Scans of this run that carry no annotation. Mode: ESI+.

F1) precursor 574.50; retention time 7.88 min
560.3283 (100), 565.2786 (59), 543.3000 (48), 561.3257 (37), 557.2595 (22), 544.3054 (20), 566.2844 (19), 558.2675 (15), 571.2628 (15), 551.2130 (14)

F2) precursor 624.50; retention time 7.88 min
604.2974 (100), 603.7960 (89), 574.2969 (47), 604.7991 (47), 614.7873 (46), 615.2874 (46), 445.2544 (40), 622.7731 (40), 605.3043 (19), 575.2982 (18)

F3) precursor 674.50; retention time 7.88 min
645.3314 (100), 652.8137 (44), 445.2526 (39), 574.2966 (35), 653.3247 (35), 646.3394 (33), 651.2821 (26), 666.3869 (19), 651.7862 (19), 446.1543 (16)

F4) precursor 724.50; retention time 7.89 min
645.3329 (100), 574.2969 (74), 445.2539 (70), 646.3407 (57), 389.1340 (36), 708.2520 (33), 561.1821 (28), 575.3003 (26), 632.3063 (25), 242.0804 (22)

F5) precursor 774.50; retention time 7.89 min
752.8112 (100), 752.3099 (78), 753.3129 (61), 753.8137 (48), 768.8519 (35), 769.3541 (32), 763.3023 (23), 769.8558 (21), 763.8044 (17), 755.3134 (14)

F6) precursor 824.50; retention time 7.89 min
808.8407 (100), 809.3419 (86), 809.8416 (44), 819.8319 (24), 810.3417 (18), 820.3305 (17), 645.3378 (16), 820.8273 (12), 759.8511 (11), 803.3098 (10)

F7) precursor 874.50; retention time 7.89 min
864.4630 (100), 860.4960 (70), 865.4614 (54), 862.5002 (44), 852.5263 (43), 874.4899 (37), 733.3345 (34), 854.5026 (34), 744.3319 (31), 861.4741 (30)

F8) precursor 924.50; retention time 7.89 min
905.4886 (100), 906.4875 (58), 907.5231 (29), 908.4940 (17), 733.3324 (13), 914.5217 (12), 919.5608 (12), 921.5152 (11), 675.8163 (8), 915.5169 (8)

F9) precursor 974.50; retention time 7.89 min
733.3363 (100), 733.8351 (73), 734.3373 (39), 951.4041 (37), 971.5509 (31), 744.3202 (25), 752.3061 (24), 954.1849 (22), 744.8250 (22), 967.5204 (20)

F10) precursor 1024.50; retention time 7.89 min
1020.5156 (100), 1021.5208 (55), 1022.5245 (20), 768.8549 (11), 769.3546 (10), 808.8351 (10), 809.3397 (9), 752.3132 (9), 752.8113 (7), 1005.5437 (7)

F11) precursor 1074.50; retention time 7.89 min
1058.4679 (100), 1061.6591 (88), 1060.6667 (80), 1056.6127 (68), 1062.6694 (62), 1059.4844 (57), 733.3405 (49), 808.8401 (47), 1071.6064 (45), 1060.6135 (39)

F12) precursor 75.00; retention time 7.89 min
59.0487 (100), 69.0430 (22), 53.0011 (10), 60.0517 (8), 56.0492 (7), 70.0603 (7), 72.0782 (6), 60.0805 (6), 72.0438 (5), 53.0359 (5)

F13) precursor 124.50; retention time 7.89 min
118.0862 (100), 58.0649 (47), 59.0498 (43), 73.0644 (30), 59.0722 (30), 121.0300 (28), 65.0388 (23), 91.0532 (23), 72.0810 (19), 116.0713 (18)

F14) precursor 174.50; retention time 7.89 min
149.0235 (100), 170.0972 (77), 162.1154 (73), 135.1080 (62), 131.0806 (61), 135.0457 (56), 81.0715 (51), 171.1456 (51), 163.1208 (50), 91.0557 (46)

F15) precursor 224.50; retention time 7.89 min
149.0206 (100), 205.1559 (85), 219.1710 (39), 165.0549 (35), 91.0525 (35), 220.1843 (33), 206.1600 (32), 217.1044 (32), 93.0672 (31), 145.0974 (27)

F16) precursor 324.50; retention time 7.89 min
315.2293 (100), 316.2301 (23), 304.2070 (16), 301.1462 (15), 317.1145 (13), 197.9293 (12), 133.0868 (11), 303.1336 (10), 311.1998 (10), 193.1213 (8)

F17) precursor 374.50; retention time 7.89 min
355.0685 (100), 267.0027 (93), 149.0239 (87), 133.0847 (73), 371.2325 (57), 371.1079 (51), 365.1580 (50), 327.2193 (39), 356.0710 (38), 199.9260 (38)

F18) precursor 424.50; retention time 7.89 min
415.2550 (100), 133.0849 (35), 416.2556 (31), 89.0602 (22), 409.1827 (14), 177.1101 (13), 417.2609 (9), 86.0599 (8), 295.1006 (7), 405.1636 (7)

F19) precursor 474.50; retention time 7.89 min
459.2801 (100), 133.0861 (61), 460.2861 (53), 177.1128 (35), 89.0593 (25), 453.2119 (19), 461.2887 (15), 455.2512 (13), 221.1394 (13), 415.2548 (11)

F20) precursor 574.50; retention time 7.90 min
560.3307 (100), 543.3060 (50), 561.3308 (38), 565.2848 (37), 544.3078 (19), 566.2886 (15), 562.3361 (14), 557.2657 (13), 133.0868 (10), 551.2144 (10)

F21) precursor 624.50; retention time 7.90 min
603.7940 (100), 604.2960 (90), 614.7863 (51), 574.2955 (51), 615.2847 (48), 445.2536 (41), 622.7747 (40), 604.7996 (37), 605.3059 (19), 610.3453 (17)

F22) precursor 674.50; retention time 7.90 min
645.3268 (100), 574.2907 (47), 652.8140 (39), 445.2469 (38), 646.3357 (32), 651.2801 (30), 653.3146 (22), 666.3767 (17), 651.7847 (17), 446.1515 (16)

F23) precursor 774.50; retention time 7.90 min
753.3129 (100), 752.8114 (91), 752.3096 (68), 753.8131 (45), 769.3530 (30), 768.8520 (30), 763.3021 (19), 763.8032 (18), 769.8529 (16), 771.2921 (12)

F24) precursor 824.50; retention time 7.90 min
809.3358 (100), 809.8373 (70), 808.8352 (48), 819.8289 (17), 820.3307 (14), 810.3373 (12), 645.3350 (11), 759.8494 (7), 820.8291 (7), 758.4190 (7)

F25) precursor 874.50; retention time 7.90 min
864.4626 (100), 860.4912 (65), 865.4695 (50), 862.4971 (48), 858.2849 (47), 857.7725 (46), 733.3274 (46), 861.5051 (41), 852.5126 (36), 866.4730 (32)

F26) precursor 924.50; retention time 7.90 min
905.4799 (100), 906.4835 (65), 907.4845 (16), 908.4967 (16), 914.5126 (13), 907.5645 (12), 919.5629 (11), 915.5193 (10), 914.1826 (9), 921.1889 (9)

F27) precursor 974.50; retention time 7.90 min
733.3271 (100), 733.8323 (83), 951.3923 (43), 971.5496 (43), 959.5532 (38), 734.3329 (38), 972.5493 (35), 752.3051 (30), 961.5112 (29), 967.5200 (28)

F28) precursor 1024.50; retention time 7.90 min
1020.5157 (100), 1021.5176 (50), 1022.5197 (19), 808.8359 (11), 1003.5463 (10), 1005.5258 (8), 809.3391 (8), 1004.5300 (6), 1006.5563 (5), 768.8503 (4)

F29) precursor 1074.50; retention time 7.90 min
1058.4781 (100), 1060.6519 (84), 1061.6482 (74), 1059.4774 (61), 1070.6218 (60), 1072.5940 (51), 809.3370 (50), 808.8356 (49), 1056.5979 (41), 752.3157 (39)

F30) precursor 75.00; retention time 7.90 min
59.0498 (100), 69.0451 (14), 61.0330 (12), 56.0535 (9), 60.0472 (8), 53.0381 (8), 72.0807 (5), 55.0522 (4), 53.0042 (4), 51.0209 (3)

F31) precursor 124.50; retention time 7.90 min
58.0650 (100), 118.0879 (95), 59.0487 (42), 65.0390 (30), 73.0642 (26), 72.0814 (25), 59.0719 (23), 121.0294 (18), 77.0383 (17), 91.0546 (17)

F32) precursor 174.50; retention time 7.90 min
149.0208 (100), 162.1098 (56), 163.0359 (44), 84.9575 (36), 135.0408 (35), 160.0889 (35), 91.0509 (32), 123.0769 (30), 169.0801 (29), 105.0675 (29)

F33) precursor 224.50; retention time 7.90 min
149.0211 (100), 205.1557 (87), 159.0626 (41), 215.1410 (36), 217.1064 (32), 214.1444 (32), 219.1704 (31), 173.0835 (30), 216.1586 (29), 129.0657 (28)

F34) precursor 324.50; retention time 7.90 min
301.1402 (100), 321.1299 (92), 304.2040 (88), 133.0859 (85), 317.1158 (77), 289.1200 (68), 303.1518 (61), 314.1308 (60), 319.1131 (54), 310.1908 (53)

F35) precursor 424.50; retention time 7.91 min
415.2547 (100), 416.2558 (37), 133.0846 (31), 89.0580 (18), 409.1861 (18), 177.1099 (14), 399.2234 (13), 411.2128 (12), 86.0591 (10), 419.7600 (8)

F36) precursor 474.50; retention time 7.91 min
459.2795 (100), 133.0860 (65), 460.2845 (54), 177.1126 (41), 89.0591 (27), 453.2110 (17), 461.2884 (15), 221.1387 (13), 455.2483 (13), 415.2542 (12)

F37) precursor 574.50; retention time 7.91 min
560.3287 (100), 543.3030 (55), 565.2849 (50), 561.3330 (39), 544.3099 (21), 566.2872 (16), 562.3319 (14), 133.0860 (11), 261.1340 (9), 568.3221 (9)

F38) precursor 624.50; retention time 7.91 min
604.2953 (100), 603.7961 (89), 614.7867 (45), 574.2993 (42), 445.2553 (41), 615.2869 (40), 604.7997 (37), 622.7708 (26), 605.3054 (23), 610.3431 (17)

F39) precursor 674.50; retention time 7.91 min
645.3315 (100), 574.2963 (42), 652.8074 (36), 445.2521 (35), 646.3334 (32), 653.3143 (32), 651.2831 (30), 666.3876 (21), 668.3751 (18), 671.3187 (16)

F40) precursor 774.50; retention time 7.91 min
769.3553 (100), 752.3104 (89), 753.3090 (88), 752.8116 (86), 753.8171 (58), 769.8568 (45), 768.8521 (44), 763.3046 (24), 763.8052 (22), 755.3151 (14)

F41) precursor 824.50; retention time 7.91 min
809.3369 (100), 808.8329 (51), 809.8376 (35), 819.8270 (19), 820.3264 (18), 810.3374 (15), 645.3325 (12), 759.8459 (9), 820.8305 (9), 758.4186 (9)

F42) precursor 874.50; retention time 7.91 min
864.4656 (100), 865.4664 (85), 860.4954 (83), 858.2825 (63), 857.7776 (61), 861.4979 (47), 862.4753 (46), 858.7831 (44), 733.3294 (42), 852.5177 (41)

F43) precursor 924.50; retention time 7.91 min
905.4838 (100), 906.4867 (53), 908.5255 (22), 907.4910 (21), 921.5296 (19), 919.5434 (17), 902.5269 (17), 907.5560 (15), 909.4896 (15), 904.4672 (12)

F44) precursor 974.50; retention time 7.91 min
733.8336 (100), 733.3309 (84), 959.5424 (57), 971.5618 (54), 951.4029 (54), 734.3304 (44), 972.5533 (43), 961.5229 (42), 950.5712 (40), 752.3057 (36)

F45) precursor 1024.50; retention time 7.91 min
1020.5129 (100), 1021.5160 (60), 1022.5200 (21), 808.8340 (20), 809.3352 (17), 809.8386 (9), 1003.5231 (9), 1005.5359 (8), 733.3292 (7), 752.3105 (7)

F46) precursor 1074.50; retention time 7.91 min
1058.4526 (100), 808.8285 (91), 1060.6394 (74), 809.3341 (72), 1056.5950 (50), 1061.6519 (45), 809.8368 (39), 1059.4677 (38), 1070.6143 (37), 1063.6553 (36)

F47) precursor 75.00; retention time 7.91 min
59.0495 (100), 69.0428 (16), 53.0023 (9), 61.0300 (7), 60.0446 (7), 53.0397 (5), 65.0390 (3), 54.0002 (3), 72.0414 (3), 70.0645 (3)

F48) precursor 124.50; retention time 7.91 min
118.0854 (100), 58.0652 (62), 59.0488 (54), 65.0386 (27), 73.0637 (26), 121.0284 (23), 70.0647 (17), 59.0709 (16), 110.0281 (14), 114.0899 (13)

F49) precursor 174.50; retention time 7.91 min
149.0210 (100), 162.1106 (88), 130.0683 (48), 133.0646 (44), 169.0730 (42), 136.0676 (41), 135.0426 (40), 118.0645 (36), 163.0397 (34), 131.0867 (29)

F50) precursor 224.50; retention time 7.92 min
205.1576 (100), 149.0237 (80), 219.1706 (46), 159.0662 (44), 220.1828 (44), 214.1455 (39), 165.0547 (31), 175.0796 (30), 206.1631 (30), 196.1327 (26)

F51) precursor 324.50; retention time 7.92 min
133.0856 (100), 304.2026 (88), 301.1405 (79), 321.1320 (78), 317.1082 (67), 197.9266 (59), 311.2148 (58), 305.1432 (57), 89.0572 (50), 311.1069 (50)

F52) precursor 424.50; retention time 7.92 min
415.2515 (100), 133.0849 (36), 416.2539 (29), 89.0573 (18), 409.1830 (17), 221.0820 (16), 177.1104 (15), 295.0995 (12), 86.0586 (11), 399.2255 (11)

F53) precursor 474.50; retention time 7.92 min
459.2812 (100), 133.0867 (57), 460.2868 (49), 177.1135 (32), 89.0598 (26), 453.2122 (14), 461.2887 (13), 221.1393 (11), 415.2565 (10), 455.2486 (10)

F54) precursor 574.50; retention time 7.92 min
560.3284 (100), 543.3028 (75), 565.2858 (54), 561.3342 (41), 544.3090 (22), 566.2844 (19), 562.3346 (13), 133.0860 (13), 261.1346 (9), 305.1585 (8)

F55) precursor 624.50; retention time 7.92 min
603.7957 (100), 604.2962 (91), 574.2954 (49), 615.2830 (46), 614.7831 (45), 445.2498 (36), 622.7725 (34), 604.7962 (33), 605.3466 (28), 610.3475 (21)

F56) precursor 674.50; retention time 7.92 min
645.3334 (100), 574.2917 (44), 652.8138 (41), 653.3168 (35), 646.3347 (34), 651.2785 (32), 445.2518 (31), 666.3829 (31), 650.3907 (25), 649.8937 (25)

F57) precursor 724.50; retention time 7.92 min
645.3345 (100), 574.2991 (64), 445.2549 (61), 646.3399 (48), 389.1340 (29), 708.2530 (27), 561.1830 (24), 575.3033 (20), 242.0792 (18), 632.3082 (17)

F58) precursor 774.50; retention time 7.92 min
752.8156 (100), 752.3144 (72), 753.3184 (54), 768.8560 (41), 769.3580 (41), 753.8187 (39), 769.8600 (19), 763.8077 (19), 763.3062 (18), 755.3194 (11)

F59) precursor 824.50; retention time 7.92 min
809.8402 (100), 808.8389 (100), 809.3395 (96), 819.8332 (39), 820.3337 (31), 810.3445 (30), 645.3365 (21), 820.8345 (16), 758.4224 (14), 445.2561 (13)

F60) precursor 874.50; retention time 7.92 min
864.4706 (100), 860.4843 (77), 857.7793 (75), 858.2795 (59), 858.7829 (50), 852.5099 (38), 854.4893 (38), 874.4954 (36), 865.4658 (36), 866.2760 (34)

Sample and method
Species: Homo sapiens
Acquired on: TripleTOF 5600+
Sample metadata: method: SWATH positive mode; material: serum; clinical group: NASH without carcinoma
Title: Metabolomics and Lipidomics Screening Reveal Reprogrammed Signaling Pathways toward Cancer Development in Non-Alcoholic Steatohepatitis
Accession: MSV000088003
